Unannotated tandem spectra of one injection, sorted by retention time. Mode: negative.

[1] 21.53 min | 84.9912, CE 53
weak (≤ 25 %):
60.9453, 56.9096, 70.0577
strong (> 25 %):
84.9912

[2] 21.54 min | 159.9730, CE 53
weak (≤ 25 %):
141.8697, 103.9904, 53.9077
strong (> 25 %):
61.9883

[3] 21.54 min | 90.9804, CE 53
strong (> 25 %):
66.9496, 52.5623

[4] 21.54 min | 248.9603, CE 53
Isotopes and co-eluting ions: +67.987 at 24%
strong (> 25 %):
91.9892, 99.9268, 146.8453, 91.9940, 78.9595

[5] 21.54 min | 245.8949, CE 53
weak (≤ 25 %):
91.9897, 68.9960, 135.0040, 65.8988, 90.0176
strong (> 25 %):
61.9883

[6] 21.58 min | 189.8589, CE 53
weak (≤ 25 %):
189.8596, 182.0876, 179.9101, 101.9535, 112.0643, 69.9433
strong (> 25 %):
61.9883, 143.8666, 161.8771

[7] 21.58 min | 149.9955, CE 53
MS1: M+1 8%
strong (> 25 %):
145.5925, 106.3423, 117.1923, 62.1289

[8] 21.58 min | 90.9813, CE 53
strong (> 25 %):
74.9979, 51.5248, 57.7297

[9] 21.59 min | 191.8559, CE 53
weak (≤ 25 %):
91.9926
strong (> 25 %):
61.9883, 145.8642, 163.8751

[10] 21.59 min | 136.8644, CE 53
weak (≤ 25 %):
91.9911, 128.2321, 58.3119, 89.2437, 84.7599, 110.2590, 55.2442, 56.2960
strong (> 25 %):
136.8643, 93.0353

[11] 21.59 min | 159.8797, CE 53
weak (≤ 25 %):
141.8699, 159.8804, 91.9905, 60.0818
strong (> 25 %):
61.9883

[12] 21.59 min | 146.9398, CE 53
strong (> 25 %):
61.9883

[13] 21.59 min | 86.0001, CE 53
strong (> 25 %):
86.0003, 51.2439, 57.9957

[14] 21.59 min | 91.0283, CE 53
strong (> 25 %):
91.0314, 61.0593, 68.4863, 66.0612, 61.3771, 51.8243, 68.5024

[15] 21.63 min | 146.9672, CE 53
strong (> 25 %):
61.9883

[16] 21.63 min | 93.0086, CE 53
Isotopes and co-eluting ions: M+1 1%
strong (> 25 %):
93.0105, 65.0146, 86.7182, 90.2165, 82.8166, 56.7990

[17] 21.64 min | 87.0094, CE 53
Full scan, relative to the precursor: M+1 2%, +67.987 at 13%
strong (> 25 %):
87.0094, 51.9302, 63.1490, 55.5201, 57.4536, 69.7178

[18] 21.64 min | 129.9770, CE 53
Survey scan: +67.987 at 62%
weak (≤ 25 %):
55.2674, 80.9644, 59.0838, 51.7218
strong (> 25 %):
61.9884

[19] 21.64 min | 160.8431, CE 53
weak (≤ 25 %):
61.9884, 57.0461
strong (> 25 %):
160.8433, 91.9909

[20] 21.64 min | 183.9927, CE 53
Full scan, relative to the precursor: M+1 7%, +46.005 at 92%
weak (≤ 25 %):
113.9903, 112.9868, 137.9067
strong (> 25 %):
68.9958, 69.9993

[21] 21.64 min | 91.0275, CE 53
strong (> 25 %):
68.5697, 65.1029, 65.5489, 60.0971, 63.6368

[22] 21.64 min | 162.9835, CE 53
weak (≤ 25 %):
93.0173, 69.9227
strong (> 25 %):
61.9883, 118.9940

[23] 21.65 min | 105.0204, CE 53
weak (≤ 25 %):
80.8112, 61.6947, 83.3764, 61.3999, 83.5414
strong (> 25 %):
59.0138

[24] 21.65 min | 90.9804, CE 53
strong (> 25 %):
83.7926, 59.9854, 51.5919, 55.4760

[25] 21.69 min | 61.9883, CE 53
strong (> 25 %):
61.9884

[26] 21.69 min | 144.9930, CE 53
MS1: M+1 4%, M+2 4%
strong (> 25 %):
80.9962, 78.9662, 98.9731, 91.9913

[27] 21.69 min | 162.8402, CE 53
weak (≤ 25 %):
118.9941, 64.0388
strong (> 25 %):
162.8402, 61.9884

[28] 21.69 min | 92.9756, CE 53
strong (> 25 %):
65.0147, 92.9763, 74.8800

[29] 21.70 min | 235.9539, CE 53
weak (≤ 25 %):
91.9903, 156.4066, 197.4029, 203.6487, 182.6727, 95.3563, 68.0891, 99.7279, 79.4833, 59.6252, 64.6904
strong (> 25 %):
61.9884

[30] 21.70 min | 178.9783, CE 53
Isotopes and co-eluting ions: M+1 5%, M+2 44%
weak (≤ 25 %):
91.9921, 111.1308, 52.9248
strong (> 25 %):
84.9914

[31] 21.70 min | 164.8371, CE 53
strong (> 25 %):
96.9612, 164.8373, 78.9594, 91.9930, 93.8807

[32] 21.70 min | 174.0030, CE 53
weak (≤ 25 %):
91.9911, 122.6582, 128.6400, 97.6474, 98.0651, 76.2655, 95.6760, 53.4359
strong (> 25 %):
61.9883

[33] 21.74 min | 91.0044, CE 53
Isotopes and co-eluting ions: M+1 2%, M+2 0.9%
strong (> 25 %):
89.0787, 52.3891

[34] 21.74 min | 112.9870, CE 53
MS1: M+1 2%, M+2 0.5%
weak (≤ 25 %):
112.9871
strong (> 25 %):
68.9959

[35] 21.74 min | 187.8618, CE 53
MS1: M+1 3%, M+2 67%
weak (≤ 25 %):
187.8622, 91.9899, 167.9795, 152.1103
strong (> 25 %):
61.9883, 141.8694, 159.8799

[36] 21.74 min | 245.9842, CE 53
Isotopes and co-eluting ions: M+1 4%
weak (≤ 25 %):
68.9960, 64.1157, 185.7960, 202.5913, 99.7909, 206.5377
strong (> 25 %):
61.9884

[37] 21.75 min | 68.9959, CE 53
strong (> 25 %):
60.0847, 64.7189, 58.8009, 56.8605

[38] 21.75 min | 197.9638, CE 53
weak (≤ 25 %):
103.9778, 91.9912, 112.9874
strong (> 25 %):
61.9883, 68.9958

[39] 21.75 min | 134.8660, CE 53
weak (≤ 25 %):
91.9894, 89.0256, 122.5237, 106.6627, 131.4813, 51.1755, 58.4984
strong (> 25 %):
134.8669

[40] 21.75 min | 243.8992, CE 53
weak (≤ 25 %):
103.9213, 243.9007, 195.0907, 64.9697, 106.1084
strong (> 25 %):
61.9883

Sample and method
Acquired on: Thermo Q Exactive Orbitrap
Study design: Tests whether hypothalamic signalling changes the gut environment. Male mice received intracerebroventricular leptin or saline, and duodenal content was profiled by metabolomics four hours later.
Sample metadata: run type: blank
Title: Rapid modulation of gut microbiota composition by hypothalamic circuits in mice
